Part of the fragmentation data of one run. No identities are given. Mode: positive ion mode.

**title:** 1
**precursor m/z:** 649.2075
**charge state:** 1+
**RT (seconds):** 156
Peak	mass	Height
1	59.0612	79.8
2	88.1126	4.3
3	91.9324	4.2
4	102.1276	4.5
5	184.0736	7.1
6	255.0639	4.6
7	267.0650	84.7
8	359.1284	70.1
9	360.1301	8.0
10	377.1386	19.3
11	395.1494	100.0
12	396.1527	5.0
13	514.4783	4.0
END

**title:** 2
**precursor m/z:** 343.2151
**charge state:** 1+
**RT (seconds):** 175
Peak	mass	Height
1	59.0612	100.0
2	301.1414	47.3
3	302.1447	22.2
END

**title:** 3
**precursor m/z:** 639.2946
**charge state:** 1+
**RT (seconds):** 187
Peak	mass	Height
1	59.0612	100.0
2	109.0290	12.2
3	184.0740	8.4
END

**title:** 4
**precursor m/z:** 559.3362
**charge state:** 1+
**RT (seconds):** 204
Peak	mass	Height
1	59.0612	100.0
2	74.0972	17.9
3	88.1126	10.3
END

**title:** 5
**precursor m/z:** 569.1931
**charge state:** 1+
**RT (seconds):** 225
Peak	mass	Height
1	59.0612	24.2
2	84.9119	100.0
3	569.1937	15.9
END

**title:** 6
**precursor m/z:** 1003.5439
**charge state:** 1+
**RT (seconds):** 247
Peak	mass	Height
1	91.9318	9.6
2	367.2453	24.3
3	659.2878	100.0
4	660.2898	20.8
END

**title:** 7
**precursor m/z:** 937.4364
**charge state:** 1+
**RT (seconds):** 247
Peak	mass	Height
1	91.9315	13.7
2	301.1416	98.8
3	302.1445	4.1
4	659.2867	100.0
5	660.2938	16.7
END

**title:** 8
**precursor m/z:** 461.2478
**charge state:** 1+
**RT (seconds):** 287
Peak	mass	Height
1	59.0613	100.0
2	91.9323	8.7
3	93.0702	4.8
4	139.9970	5.2
5	140.9813	6.4
6	141.9963	36.4
7	142.9802	31.9
8	158.0078	5.5
9	159.0089	7.2
10	160.0068	43.3
11	165.9961	7.5
12	183.0230	13.1
13	184.0073	23.0
14	199.0345	5.6
15	200.0363	5.6
16	201.0335	31.6
17	344.1450	7.8
18	345.1417	43.9
19	402.1971	7.6
20	403.1947	42.7
21	404.1964	7.0
END

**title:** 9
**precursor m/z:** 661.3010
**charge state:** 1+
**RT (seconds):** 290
Peak	mass	Height
1	59.0613	7.0
2	88.1124	8.5
3	89.0604	10.3
4	278.0125	6.1
5	399.0617	6.6
6	582.2014	7.4
7	661.3028	100.0
END

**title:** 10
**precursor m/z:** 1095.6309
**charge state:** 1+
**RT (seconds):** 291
Peak	mass	Height
1	184.0738	14.1
2	427.3037	100.0
3	428.3074	11.8
4	691.3146	41.3
5	692.3183	12.4
END

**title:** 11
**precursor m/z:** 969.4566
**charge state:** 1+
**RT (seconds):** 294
Peak	mass	Height
1	86.0971	7.8
2	91.9277	7.2
3	91.9342	6.2
4	184.0735	29.7
5	691.3138	100.0
6	692.3174	26.1
END

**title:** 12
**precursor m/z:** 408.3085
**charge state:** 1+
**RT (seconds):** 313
Peak	mass	Height
1	81.0192	100.0
2	89.0605	4.0
3	94.0269	41.4
4	108.0425	9.9
5	122.0579	6.4
6	136.0734	9.3
7	150.0891	12.3
8	164.1047	11.9
9	178.1203	15.4
10	192.1359	8.5
11	206.1517	12.0
12	220.1669	4.6
13	221.1751	48.3
14	222.1803	7.6
15	236.1621	14.2
16	248.1623	5.0
17	250.1778	91.3
18	251.1811	10.5
19	266.1728	28.2
20	362.3029	7.9
21	406.2935	9.3
END

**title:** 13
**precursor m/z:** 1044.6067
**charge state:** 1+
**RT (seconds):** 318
Peak	mass	Height
1	81.0192	19.9
2	86.0970	20.9
3	91.9282	10.0
4	94.0266	7.1
5	125.0002	13.4
6	164.1041	5.0
7	184.0736	100.0
8	185.0769	6.0
9	221.1749	25.8
10	222.1805	5.5
11	236.1630	11.3
12	250.1780	47.3
13	266.1722	21.9
14	362.3038	13.8
15	406.2936	6.2
16	408.3087	19.5
17	637.3075	5.7
18	659.2849	18.6
19	713.5114	22.4
20	714.5156	11.7
END

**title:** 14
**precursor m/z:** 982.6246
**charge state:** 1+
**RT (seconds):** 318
Peak	mass	Height
1	86.0971	5.9
2	184.0736	23.9
3	188.0837	4.7
4	203.1070	18.1
5	219.1016	6.6
6	259.1693	100.0
7	260.1728	11.5
END

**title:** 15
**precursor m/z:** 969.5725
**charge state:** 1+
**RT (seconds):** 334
Peak	mass	Height
1	86.0971	29.3
2	125.0001	11.7
3	184.0737	100.0
4	203.1081	6.1
5	259.1692	28.2
6	260.1727	10.6
7	715.5151	7.2
8	969.5706	70.2
END

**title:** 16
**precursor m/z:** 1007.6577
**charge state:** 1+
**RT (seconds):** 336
Peak	mass	Height
1	86.0971	23.9
2	91.9279	5.4
3	91.9341	6.4
4	125.0005	17.5
5	184.0736	100.0
6	185.0772	5.9
END

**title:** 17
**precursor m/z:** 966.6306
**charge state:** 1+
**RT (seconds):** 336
Peak	mass	Height
1	86.0970	5.0
2	184.0736	15.3
3	188.0835	4.1
4	203.1069	20.8
5	259.1694	100.0
6	260.1728	12.1
END

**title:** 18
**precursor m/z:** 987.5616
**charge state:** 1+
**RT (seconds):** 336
Peak	mass	Height
1	86.0971	24.1
2	125.0004	9.4
3	184.0737	84.3
4	697.5026	4.0
5	987.5618	100.0
END

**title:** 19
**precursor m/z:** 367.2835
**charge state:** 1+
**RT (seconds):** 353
Peak	mass	Height
1	59.0611	2.8
2	81.0704	2.4
3	88.1127	59.1
4	91.9286	6.6
5	91.9345	3.8
6	367.2823	100.0
END

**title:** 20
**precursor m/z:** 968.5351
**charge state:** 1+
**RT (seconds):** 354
Peak	mass	Height
1	86.0970	20.3
2	91.9300	8.3
3	125.0002	12.1
4	184.0736	100.0
5	968.5306	22.6
END

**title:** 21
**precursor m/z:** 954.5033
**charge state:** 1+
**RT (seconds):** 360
Peak	mass	Height
1	86.0970	22.4
2	91.9327	12.8
3	125.0005	12.0
4	184.0736	100.0
5	954.5060	10.9
END

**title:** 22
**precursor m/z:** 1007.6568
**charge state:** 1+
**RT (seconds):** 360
Peak	mass	Height
1	86.0971	18.9
2	124.9999	12.4
3	184.0736	100.0
4	259.1700	13.1
5	1007.6542	4.9
END

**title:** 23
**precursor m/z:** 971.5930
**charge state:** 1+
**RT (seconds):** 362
Peak	mass	Height
1	86.0970	18.5
2	91.9301	7.9
3	124.9999	11.6
4	184.0736	100.0
5	185.0767	5.0
6	219.1749	10.9
7	857.4467	8.0
8	858.4547	9.4
9	859.4628	5.8
10	869.5187	9.1
11	896.4990	6.7
12	897.5140	45.1
13	898.5176	23.7
14	915.5125	6.4
END

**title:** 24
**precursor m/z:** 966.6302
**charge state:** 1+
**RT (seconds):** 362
Peak	mass	Height
1	86.0969	11.1
2	91.9296	6.1
3	163.0390	60.2
4	163.1125	14.6
5	184.0738	50.0
6	203.1069	26.4
7	219.1016	92.6
8	219.1743	20.1
9	220.1051	8.9
10	259.1692	100.0
11	260.1727	13.7
END

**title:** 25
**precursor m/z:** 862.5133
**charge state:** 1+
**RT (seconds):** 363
Peak	mass	Height
1	86.0970	16.3
2	125.0001	9.2
3	184.0736	100.0
4	862.5152	11.0
END

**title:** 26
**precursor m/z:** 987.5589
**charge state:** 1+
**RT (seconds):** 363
Peak	mass	Height
1	86.0970	32.0
2	91.9323	9.8
3	124.9999	13.7
4	184.0735	100.0
5	198.0893	5.1
6	913.4869	37.0
7	914.4933	17.9
8	987.5699	7.6
END

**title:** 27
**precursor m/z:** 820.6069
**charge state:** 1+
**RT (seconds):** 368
Peak	mass	Height
1	86.0970	20.6
2	125.0000	10.9
3	184.0736	100.0
4	185.0772	4.6
5	198.0902	5.8
6	784.5894	6.6
7	802.5923	7.8
END

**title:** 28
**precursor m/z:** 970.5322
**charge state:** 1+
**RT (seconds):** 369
Peak	mass	Height
1	86.0971	20.3
2	125.0001	11.9
3	184.0736	100.0
4	185.0779	6.7
5	897.5170	5.1
6	970.5300	16.9
END

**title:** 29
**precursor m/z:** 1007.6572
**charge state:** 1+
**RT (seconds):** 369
Peak	mass	Height
1	86.0969	16.5
2	91.9294	10.3
3	124.9999	11.5
4	184.0736	100.0
END

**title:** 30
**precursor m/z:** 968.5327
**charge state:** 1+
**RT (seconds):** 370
Peak	mass	Height
1	86.0971	19.3
2	125.0002	13.5
3	184.0737	100.0
4	185.0773	4.5
5	259.1693	10.0
6	260.1739	5.5
7	968.5289	19.2
END

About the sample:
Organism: Homo sapiens
Instrument: Q-Exactive
Preparation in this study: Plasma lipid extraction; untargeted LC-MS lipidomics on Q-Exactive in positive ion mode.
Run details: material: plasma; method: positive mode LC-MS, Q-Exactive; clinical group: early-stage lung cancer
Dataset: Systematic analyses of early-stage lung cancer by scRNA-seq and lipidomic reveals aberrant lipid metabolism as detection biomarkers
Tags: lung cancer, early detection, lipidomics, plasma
